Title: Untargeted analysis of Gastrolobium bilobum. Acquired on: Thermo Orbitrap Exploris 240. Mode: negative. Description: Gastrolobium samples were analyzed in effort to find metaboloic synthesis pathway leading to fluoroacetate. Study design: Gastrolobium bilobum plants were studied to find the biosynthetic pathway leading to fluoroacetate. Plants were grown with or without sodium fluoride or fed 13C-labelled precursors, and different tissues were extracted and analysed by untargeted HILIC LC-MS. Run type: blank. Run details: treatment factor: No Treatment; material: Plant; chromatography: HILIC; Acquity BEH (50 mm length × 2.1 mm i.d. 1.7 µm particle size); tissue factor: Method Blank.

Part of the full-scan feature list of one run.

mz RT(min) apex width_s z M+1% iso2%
367.906 0.16 6.5e4 2 - - -
145.051 0.16 6.4e4 2 - - -
144.992 0.16 5.5e4 4 - - -
401.212 0.16 5.1e4 1 - - -
291.160 0.16 4.6e4 2 - - -
196.902 0.16 4.4e4 2 - - -
353.215 0.16 4.3e4 1 - - -
479.375 0.16 4.3e4 1 - - -
247.170 0.16 3.4e4 1 - - -
363.876 0.16 3.3e4 2 - - -
535.277 0.16 2.9e4 1 - - -
273.891 0.16 2.2e5 1 - - -
171.947 0.16 2.0e5 2 - - -
602.368 0.16 1.2e5 1 - - -
521.355 0.16 1.1e5 1 - - -
547.315 0.16 1.0e5 1 - - -
146.922 0.16 9.1e4 3 - - -
195.906 0.16 9.1e4 2 - - -
306.110 0.16 8.6e4 1 - - -
168.989 0.16 7.6e4 4 - - -
630.388 0.16 7.2e4 1 - - -
231.947 0.16 6.5e4 1 - - -
503.374 0.16 4.4e4 1 - - -
315.938 0.16 3.8e4 2 - - -
128.010 0.16 3.6e4 1 - - -
131.035 0.16 3.6e4 2 - - -
495.369 0.16 2.2e5 1 1 35 -
211.134 0.16 1.7e5 1 - - -
148.054 0.16 1.4e5 1 - - -
540.272 0.16 1.4e5 1 - - -
98.939 0.16 1.4e5 4 - - -
432.333 0.16 1.1e5 1 - - -
148.050 0.16 9.9e4 1 - - -
191.056 0.16 9.0e4 1 - - -
87.009 0.16 7.8e4 2 - - -
263.165 0.16 7.5e4 2 - - -
315.893 0.16 7.4e4 1 - - -
599.381 0.16 7.2e4 1 1 35 -
290.140 0.16 7.0e4 1 - - -
525.294 0.16 5.6e4 1 - - -
